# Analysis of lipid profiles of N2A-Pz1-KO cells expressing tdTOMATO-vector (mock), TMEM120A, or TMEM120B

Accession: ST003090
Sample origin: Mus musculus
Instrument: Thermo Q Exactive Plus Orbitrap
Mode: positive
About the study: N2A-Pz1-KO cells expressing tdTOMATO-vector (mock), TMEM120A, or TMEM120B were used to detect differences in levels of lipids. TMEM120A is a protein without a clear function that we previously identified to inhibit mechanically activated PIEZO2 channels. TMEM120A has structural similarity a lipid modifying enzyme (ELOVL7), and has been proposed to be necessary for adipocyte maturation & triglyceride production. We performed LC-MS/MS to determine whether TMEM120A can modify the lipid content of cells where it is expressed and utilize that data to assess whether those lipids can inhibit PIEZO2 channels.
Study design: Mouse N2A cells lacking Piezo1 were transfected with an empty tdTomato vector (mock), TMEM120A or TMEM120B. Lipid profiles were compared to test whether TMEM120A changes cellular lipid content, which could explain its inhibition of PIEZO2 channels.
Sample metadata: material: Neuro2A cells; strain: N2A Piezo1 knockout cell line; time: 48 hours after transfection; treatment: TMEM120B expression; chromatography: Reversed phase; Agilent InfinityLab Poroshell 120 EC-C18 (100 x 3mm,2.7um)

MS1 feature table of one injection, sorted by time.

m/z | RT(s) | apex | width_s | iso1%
895.6959 | 892 | 5.0e5 | 25 | -
829.6509 | 892 | 5.0e5 | 13 | -
367.3201 | 892 | 3.3e5 | 9 | -
832.6781 | 892 | 2.7e5 | 12 | -
736.7362 | 892 | 2.7e5 | 9 | -
343.1534 | 892 | 2.3e5 | 150 | -
921.7126 | 892 | 2.3e5 | 19 | -
1098.6218 | 892 | 1.9e5 | 9 | -
724.6805 | 892 | 1.9e5 | 10 | -
914.6576 | 892 | 1.7e5 | 9 | 63
726.6593 | 892 | 1.5e5 | 20 | -
1098.7452 | 892 | 1.3e5 | 8 | -
1043.6860 | 892 | 1.3e5 | 7 | -
706.6028 | 892 | 1.1e5 | 9 | -
912.7060 | 892 | 1.0e5 | 3 | -
1013.6197 | 892 | 6.4e5 | 8 | 49
762.6372 | 892 | 5.1e5 | 10 | -
897.6312 | 892 | 4.7e5 | 8 | 64
530.4644 | 892 | 3.9e5 | 11 | -
632.5691 | 892 | 2.4e5 | 9 | -
885.7123 | 892 | 1.9e5 | 14 | -
1056.2945 | 892 | 1.5e5 | 9 | -
552.5903 | 892 | 1.2e5 | 9 | -
683.6172 | 892 | 1.2e5 | 6 | -
702.6238 | 892 | 1.1e5 | 6 | -
785.6683 | 892 | 9.6e4 | 7 | -
627.6110 | 893 | 3.0e5 | 10 | -
668.6542 | 893 | 3.0e5 | 9 | 44
1014.6514 | 893 | 2.5e5 | 9 | 64
624.5644 | 893 | 2.3e5 | 11 | -
546.5605 | 893 | 1.8e5 | 8 | -
678.6020 | 893 | 1.8e5 | 13 | -
1084.7298 | 893 | 1.7e5 | 8 | -
711.6681 | 893 | 1.6e5 | 9 | -
1019.6068 | 893 | 1.5e5 | 7 | -
653.9987 | 893 | 1.4e5 | 135 | -
810.6340 | 893 | 9.3e4 | 6 | -
370.2008 | 893 | 3.8e5 | 458 | -
807.6926 | 893 | 1.6e5 | 16 | -
461.3661 | 893 | 1.3e5 | 70 | -
879.6655 | 893 | 1.3e5 | 9 | -
596.5970 | 893 | 1.0e5 | 10 | -
766.5797 | 893 | 8.6e4 | 5 | -
672.5915 | 894 | 6.9e5 | 9 | 52
637.6318 | 894 | 5.2e5 | 10 | -
1042.6826 | 894 | 2.2e5 | 10 | -
581.6337 | 894 | 1.1e5 | 7 | -
736.6806 | 894 | 1.0e5 | 8 | -
624.6288 | 894 | 1.0e5 | 6 | -
897.7124 | 894 | 6.2e5 | 17 | -
551.5869 | 894 | 3.1e5 | 10 | -
763.6400 | 894 | 2.7e5 | 11 | -
833.7082 | 894 | 2.2e5 | 11 | -
618.6171 | 894 | 1.9e5 | 10 | -
654.5657 | 894 | 1.5e5 | 11 | -
1017.8274 | 894 | 1.5e5 | 10 | -
1055.2961 | 894 | 1.4e5 | 11 | -
655.5665 | 894 | 1.1e5 | 7 | -
628.5870 | 895 | 3.7e5 | 10 | -
884.7088 | 895 | 3.5e5 | 13 | -
1097.6185 | 895 | 3.2e5 | 9 | -
569.5497 | 895 | 3.0e5 | 11 | -
432.3315 | 895 | 2.5e5 | 457 | -
878.6625 | 895 | 1.8e5 | 14 | -
1128.3140 | 895 | 9.8e4 | 5 | -
648.5921 | 895 | 7.1e5 | 11 | 48
637.6963 | 895 | 4.4e5 | 10 | -
623.6806 | 895 | 3.8e5 | 10 | 31
640.5514 | 895 | 3.7e5 | 7 | 47
679.4297 | 895 | 3.2e5 | 9 | 45
814.6673 | 895 | 2.6e5 | 12 | -
629.5491 | 895 | 2.2e5 | 24 | 51
609.6282 | 895 | 1.5e5 | 9 | -
1146.1448 | 895 | 1.1e5 | 6 | -
371.2039 | 895 | 1.0e5 | 160 | -
671.5576 | 896 | 3.5e5 | 11 | 53
920.7093 | 896 | 3.4e5 | 21 | -
589.5547 | 896 | 2.6e5 | 11 | 38
655.6057 | 896 | 2.3e5 | 10 | -
770.6495 | 896 | 2.1e5 | 13 | 61
790.6579 | 896 | 2.1e5 | 10 | -
906.7510 | 896 | 1.8e5 | 11 | -
855.6666 | 896 | 1.7e5 | 12 | -
662.6435 | 896 | 1.6e5 | 11 | -
649.5761 | 896 | 1.4e5 | 12 | -
682.6701 | 896 | 1.1e5 | 3 | -
1188.1554 | 896 | 1.1e5 | 4 | -
632.4006 | 896 | 9.3e4 | 6 | -
588.5877 | 896 | 1.9e5 | 8 | -
668.7293 | 897 | 5.3e5 | 12 | -
575.5027 | 897 | 4.0e5 | 24 | 44
1120.1294 | 897 | 1.3e5 | 4 | -
840.7273 | 897 | 1.2e5 | 10 | -
409.2367 | 897 | 8.9e4 | 4 | -
654.6023 | 897 | 5.1e5 | 12 | -
1130.1976 | 897 | 4.1e5 | 7 | 89
800.6875 | 897 | 1.9e5 | 10 | -
629.5902 | 897 | 1.3e5 | 15 | -
692.6180 | 898 | 6.0e5 | 12 | 49
857.7177 | 898 | 5.7e5 | 13 | -
